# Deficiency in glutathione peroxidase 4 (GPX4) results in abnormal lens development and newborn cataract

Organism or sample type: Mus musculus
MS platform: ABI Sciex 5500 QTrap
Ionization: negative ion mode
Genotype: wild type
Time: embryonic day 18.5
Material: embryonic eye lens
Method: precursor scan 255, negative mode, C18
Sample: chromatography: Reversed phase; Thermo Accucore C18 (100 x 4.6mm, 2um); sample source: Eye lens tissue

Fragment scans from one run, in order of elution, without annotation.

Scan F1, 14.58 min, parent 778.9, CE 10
**Intense (> 50 %)** 255.2,718.4
**Moderate (15–50 %)** 480.2,719.4
**Faint (≤ 15 %)** 256.2,331.2,375.0,418.9,441.0,481.2,481.4,482.8,512.9,527.0,530.8,531.1,534.9,564.8,638.8,658.9,698.9,719.6,720.2,739.0,778.8

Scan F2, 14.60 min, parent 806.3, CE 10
**Intense (> 50 %)** 255.2,508.2,746.4
**Moderate (15–50 %)** 283.3
**Faint (≤ 15 %)** 256.2,281.3,347.0,480.2,481.2,490.2,747.0

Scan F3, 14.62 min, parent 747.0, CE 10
**Intense (> 50 %)** 255.2,626.8,687.4,746.9
**Moderate (15–50 %)** 256.5,283.3,350.9,353.0,406.8,421.0,432.9,434.9,443.0,458.9,466.8,480.9,497.9,502.9,508.2,519.2,520.9,522.9,546.9,552.8,560.9,566.9,581.0,583.0,586.9,602.9,606.9,622.9,646.9,687.5,706.9,726.9

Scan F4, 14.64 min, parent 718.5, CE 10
**Intense (> 50 %)** 255.2
**Moderate (15–50 %)** 480.2
**Faint (≤ 15 %)** 283.2,313.0,350.9,389.0,416.9,445.2,459.0,490.8,514.9,579.0,598.9,615.1,658.9,698.8,718.4,718.8

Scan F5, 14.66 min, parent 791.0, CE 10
**Intense (> 50 %)** 255.2,492.2
**Moderate (15–50 %)** 403.2,493.3,730.4,731.4
**Faint (≤ 15 %)** 256.2,395.0,403.9,427.0,455.0,462.0,466.2,474.3,474.5,492.7,501.2,506.9,514.9,535.0,536.9,540.8,548.8,565.0,586.9,587.1,606.8,609.0,626.9,630.9,690.8,691.0,730.8,790.8,791.2

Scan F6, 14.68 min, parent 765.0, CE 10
**Intense (> 50 %)** 466.3
**Moderate (15–50 %)** 255.2,333.2,377.2,415.0,448.2,448.9,461.0,467.3,495.0,500.9,505.0,520.9,540.9,584.9,664.9,685.0,704.4,704.8,705.4,724.9,744.9,764.9
**Faint (≤ 15 %)** 322.9,393.0,394.9,411.0,439.0,514.9,538.9,568.9,598.9,618.9,620.9,624.9,661.0

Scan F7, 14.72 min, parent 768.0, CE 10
**Intense (> 50 %)** 305.3,319.0,452.0,583.9
**Moderate (15–50 %)** 326.0,402.0,403.9,425.7,432.0,447.0,447.9,517.9,563.9,608.0,648.1,728.0

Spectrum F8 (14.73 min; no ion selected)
**Intense (> 50 %)** 778.8,805.9
**Moderate (15–50 %)** 718.2,746.1
**Faint (≤ 15 %)** 322.6,359.3,702.1,730.9,764.8,791.1,833.1

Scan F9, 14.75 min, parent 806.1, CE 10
**Intense (> 50 %)** 255.2,746.4
**Moderate (15–50 %)** 283.2,508.2
**Faint (≤ 15 %)** 224.1,282.2,437.2,480.3,481.3,490.2,490.5,509.8,517.9,642.0,726.0,765.9

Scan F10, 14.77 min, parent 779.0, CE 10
**Intense (> 50 %)** 255.2,256.3,719.4
**Moderate (15–50 %)** 462.1,480.2,481.2,675.0,718.4
**Faint (≤ 15 %)** 319.0,350.9,379.0,420.0,434.9,467.9,480.9,494.9,500.9,503.0,508.9,518.9,535.1,550.9,558.9,575.0,582.9,592.9,678.9,718.7

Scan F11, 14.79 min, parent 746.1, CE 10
**Intense (> 50 %)** 255.2,283.2,746.4
**Moderate (15–50 %)** 376.9,436.1,473.0,501.9,508.2,514.0,519.0,559.8,561.9,577.9,605.9,685.9,725.9,745.9
**Faint (≤ 15 %)** 397.9,407.9,452.0,469.8,473.9,475.9,481.3,494.0,540.0,543.9,554.9,564.0,580.0,581.8,602.0,618.0,645.8,660.0,665.9

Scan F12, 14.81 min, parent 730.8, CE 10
**Intense (> 50 %)** 255.2,492.2
**Moderate (15–50 %)** 398.9,410.9,466.9,474.3,548.9,564.8,710.9,730.9
**Faint (≤ 15 %)** 327.1,333.1,366.8,369.1,383.0,385.0,403.2,409.0,430.9,439.0,442.9,462.9,466.2,482.9,494.9,502.9,506.9,526.9,567.0,570.9,590.9,604.9,610.8,630.9,650.8,689.0

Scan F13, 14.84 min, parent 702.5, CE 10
**Intense (> 50 %)** 255.2,438.9,464.3,702.4
**Moderate (15–50 %)** 301.0,334.1,336.0,387.0,408.0,412.1,418.1,427.0,437.2,438.2,451.0,455.0,458.0,478.9,484.0,499.0,503.0,507.8,523.0,538.9,546.9,558.9,562.0,562.8,583.0,602.8,621.9,641.9,642.9,683.0,702.8
**Faint (≤ 15 %)** 331.0

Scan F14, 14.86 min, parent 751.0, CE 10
**Intense (> 50 %)** 750.8
**Moderate (15–50 %)** 307.0,324.9,331.3,347.0,430.9,435.0,437.0,438.9,444.9,446.9,450.9,456.9,459.0,479.0,483.0,486.9,490.9,498.9,506.9,510.9,525.0,526.8,546.9,548.9,562.9,566.9,587.0,610.9,622.9,630.9,650.9,671.0,690.9,710.9,730.9

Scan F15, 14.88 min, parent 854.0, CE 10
**Intense (> 50 %)** 303.2,793.5,853.8
**Moderate (15–50 %)** 303.6,304.0,305.3,331.3,380.9,382.0,508.2,509.9,536.0,542.0,584.8,587.8,623.9,630.0,713.8,733.8,746.3,747.5,748.4,749.9,753.9,793.8,794.4,813.9,833.9
**Faint (≤ 15 %)** 322.3,428.0,433.4,447.9,590.1,613.9,633.9,735.8

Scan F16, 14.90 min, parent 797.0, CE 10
**Intense (> 50 %)** 552.9,776.9,796.9
**Moderate (15–50 %)** 318.9,347.0,363.0,377.0,395.0,456.9,463.0,464.9,468.9,473.0,477.0,482.9,487.0,491.0,532.9,550.9,572.9,576.8,586.9,590.9,592.9,608.9,616.9,618.9,632.9,652.9,656.9,670.9,676.8,696.8,716.9,747.4,756.9

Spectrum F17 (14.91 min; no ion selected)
**Intense (> 50 %)** 778.7,806.4
**Moderate (15–50 %)** 718.2,745.7,790.9
**Faint (≤ 15 %)** 314.8,358.8,463.2,675.4,690.1,701.1,731.1,764.9,833.2

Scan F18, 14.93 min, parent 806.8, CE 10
**Intense (> 50 %)** 255.2,746.4
**Moderate (15–50 %)** 283.2,508.2
**Faint (≤ 15 %)** 171.9,255.6,256.2,281.4,393.0,480.3,506.9,508.6,787.0

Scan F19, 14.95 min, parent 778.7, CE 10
**Intense (> 50 %)** 255.2,718.4
**Moderate (15–50 %)** 480.2
**Faint (≤ 15 %)** 337.1,383.0,387.0,406.0,430.9,462.2,462.4,536.9,554.9,699.0,719.2,719.4

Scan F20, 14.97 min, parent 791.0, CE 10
**Intense (> 50 %)** 492.3
**Moderate (15–50 %)** 445.0,467.2,493.2,624.8,730.4,731.4
**Faint (≤ 15 %)** 255.2,335.1,374.9,466.4,474.2,474.4,475.3,488.9,631.4,640.9,690.8,790.8

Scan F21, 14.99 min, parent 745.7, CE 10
**Intense (> 50 %)** 255.2,281.3,282.3,745.4
**Moderate (15–50 %)** 256.2,283.3,481.2,522.0,725.9,745.8
**Faint (≤ 15 %)** 281.7,284.3,303.0,314.0,363.0,374.0,378.8,396.0,409.0,423.9,454.0,460.9,461.8,463.9,474.9,480.2,485.9,506.2,532.0,538.0,557.9,585.9,605.8,665.9,685.9,705.9

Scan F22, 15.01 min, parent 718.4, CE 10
**Intense (> 50 %)** 255.2
**Moderate (15–50 %)** 480.2,618.9,718.3
**Faint (≤ 15 %)** 255.8,282.3,283.2,327.0,335.0,354.0,363.1,375.0,388.9,389.9,394.0,401.0,403.0,409.0,411.0,447.9,454.9,474.9,480.4,480.9,493.9,494.9,507.9,514.9,518.9,535.1,578.9,718.5

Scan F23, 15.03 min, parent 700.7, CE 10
**Intense (> 50 %)** 281.2,436.2
**Moderate (15–50 %)** 255.2,377.1,418.3,600.9,680.8,700.4,700.9
**Faint (≤ 15 %)** 281.9,309.0,311.0,315.0,343.1,351.2,360.9,369.0,385.0,392.9,393.2,395.0,405.0,413.0,415.0,416.9,424.9,430.9,433.0,435.0,444.2,444.9,464.9,477.0,496.9,577.0,620.9

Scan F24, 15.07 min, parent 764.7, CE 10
**Intense (> 50 %)** 466.2,704.4
**Moderate (15–50 %)** 353.1,377.4,448.2,561.5
**Faint (≤ 15 %)** 255.2,255.3,367.0,369.1,399.0,405.0,420.9,436.9,438.8,460.9,478.4,490.9,511.0,526.9,561.0,562.8,563.5,580.9,617.0,664.9,704.6,744.9,764.9

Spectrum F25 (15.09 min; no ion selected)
**Intense (> 50 %)** 779.0,806.3
**Moderate (15–50 %)** 701.7,718.2,746.2,790.8
**Faint (≤ 15 %)** 322.5,339.0,358.4,519.0,646.2,730.9,751.2,765.0,772.3,833.1

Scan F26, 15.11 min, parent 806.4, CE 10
**Intense (> 50 %)** 255.2,746.4
**Moderate (15–50 %)** 283.2,508.3
**Faint (≤ 15 %)** 282.3,480.2,490.3,683.0,785.9

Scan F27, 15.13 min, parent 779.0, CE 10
**Intense (> 50 %)** 255.2,480.2,718.3,719.4
**Moderate (15–50 %)** 256.2,414.9,417.0,444.0,459.1,488.9,492.9,594.9,615.0,638.8,718.8
**Faint (≤ 15 %)** 255.8,305.1,315.0,329.0,331.2,333.2,376.9,390.9,423.0,426.9,451.1,481.2,501.9,506.9,514.9,554.8,574.9,618.9,679.0,758.9,778.9

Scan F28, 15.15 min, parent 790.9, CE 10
**Intense (> 50 %)** 492.3,730.4
**Moderate (15–50 %)** 255.2,403.2,474.2
**Faint (≤ 15 %)** 351.0,369.1,403.8,421.2,434.9,442.9,464.9,466.2,474.9,492.8,493.3,494.1,496.0,506.9,537.0,539.0,565.0,606.9,627.0,670.9,711.0,731.4,790.8

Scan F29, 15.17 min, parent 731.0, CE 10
**Intense (> 50 %)** 327.0,492.3,566.9,650.9,710.8,730.9,731.4
**Moderate (15–50 %)** 307.0,331.2,340.9,359.1,371.9,379.0,382.9,387.1,388.9,414.9,428.9,439.0,448.9,461.0,466.8,477.9,484.9,487.0,493.3,506.9,511.0,519.0,547.0,610.9,642.8,646.9,651.2,691.0,711.0

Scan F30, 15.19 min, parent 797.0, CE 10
**Intense (> 50 %)** 543.0,736.9,796.9
**Moderate (15–50 %)** 256.2,309.1,389.0,401.0,438.9,468.9,478.9,480.9,482.9,498.9,506.9,512.9,517.1,526.9,530.9,532.9,556.8,562.9,564.8,572.9,592.9,615.0,632.9,652.9,672.9,676.9,677.0,696.8,756.9,776.9
**Faint (≤ 15 %)** 616.9,622.9,747.5

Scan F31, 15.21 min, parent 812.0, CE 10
**Intense (> 50 %)** 438.0,527.9,625.9,811.9
**Moderate (15–50 %)** 303.5,319.0,364.3,380.0,383.0,389.0,397.1,440.0,446.0,453.8,466.3,511.9,519.9,523.9,527.0,554.0,555.9,563.9,565.8,589.9,598.0,605.8,607.9,623.9,627.9,631.9,651.8,663.8,674.0,731.9,751.8,771.8

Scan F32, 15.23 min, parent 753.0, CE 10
**Intense (> 50 %)** 752.9
**Moderate (15–50 %)** 331.2,337.0,409.0,410.9,414.0,415.0,421.0,439.3,441.0,446.9,448.9,468.9,479.0,488.9,502.9,508.9,524.8,526.9,528.9,538.9,540.9,549.0,564.9,566.9,568.9,572.9,588.9,592.9,597.0,633.0,648.9,652.9,692.8,712.8,732.9

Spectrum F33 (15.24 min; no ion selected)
**Intense (> 50 %)** 778.9,806.0
**Moderate (15–50 %)** 718.7,745.4,791.2
**Faint (≤ 15 %)** 341.4,358.8,379.0,399.0,443.9,690.9,702.1,731.1,750.9,765.3,769.9,833.0,854.9

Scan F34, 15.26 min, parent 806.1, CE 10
**Intense (> 50 %)** 255.2,746.4
**Moderate (15–50 %)** 283.2,508.2
**Faint (≤ 15 %)** 256.2,283.6,327.0,392.0,406.0,480.3,507.3,745.5

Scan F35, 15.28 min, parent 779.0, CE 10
**Intense (> 50 %)** 255.2,718.4,719.4
**Moderate (15–50 %)** 256.2,436.9,439.9,480.2,514.9,550.8,552.8,658.9,778.8
**Faint (≤ 15 %)** 373.8,384.9,391.2,409.0,416.9,428.9,432.9,444.8,455.0,457.0,462.2,472.9,481.2,495.0,500.9,574.9,587.0,615.1,655.0,678.8,733.0,734.9,739.0,758.9

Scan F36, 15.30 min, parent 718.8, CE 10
**Intense (> 50 %)** 255.2
**Moderate (15–50 %)** 352.9,389.1,391.0,472.9,515.0,552.9,618.9,638.9,699.0,718.9
**Faint (≤ 15 %)** 283.5,349.0,359.0,379.0,387.1,409.0,432.9,442.9,448.9,454.9,461.0,463.9,466.9,471.0,474.9,478.9,480.2,512.9,534.9,554.9,570.9,593.0,598.9,658.9,678.8

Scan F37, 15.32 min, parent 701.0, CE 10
**Intense (> 50 %)** 337.0,580.9,700.9
**Moderate (15–50 %)** 255.3,282.2,311.0,314.9,352.9,379.0,387.8,401.0,402.9,414.9,417.0,432.9,436.3,436.9,456.9,476.8,477.0,492.9,494.9,496.9,514.9,516.9,525.0,531.0,534.9,536.9,540.9,561.0,620.9,640.8,660.8,680.9,701.4

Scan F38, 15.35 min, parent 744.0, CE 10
**Intense (> 50 %)** 281.2,480.3,497.9,684.0,743.9,744.4
**Moderate (15–50 %)** 255.2,283.2,314.0,344.0,377.9,432.0,436.0,453.9,474.0,506.2,520.0,623.8,643.9,663.9,723.8
**Faint (≤ 15 %)** 281.4,298.0,342.9,373.0,374.9,418.0,460.0,467.0,494.9,500.0,543.9,559.9,575.8,583.8,703.9

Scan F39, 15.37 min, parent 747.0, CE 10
**Intense (> 50 %)** 522.9,562.9,602.9,622.9,687.5,726.9,746.8
**Moderate (15–50 %)** 255.3,283.3,317.0,329.0,359.0,375.0,411.0,420.9,422.9,431.0,435.0,443.0,454.9,459.0,496.9,503.0,506.9,512.9,515.0,542.8,546.9,566.9,580.9,582.9,586.9,626.9,646.9,686.8,706.9

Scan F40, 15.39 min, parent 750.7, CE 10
**Intense (> 50 %)** 255.2,331.3,464.3,690.4,690.9,730.9,750.8
**Moderate (15–50 %)** 303.1,303.3,305.1,313.4,370.0,436.2,439.0,452.9,454.9,458.0,478.9,480.3,491.1,500.9,502.9,506.9,524.9,546.9,562.8,602.8,604.9,610.8,624.9,630.9,644.9,650.9,670.9,710.9,750.5
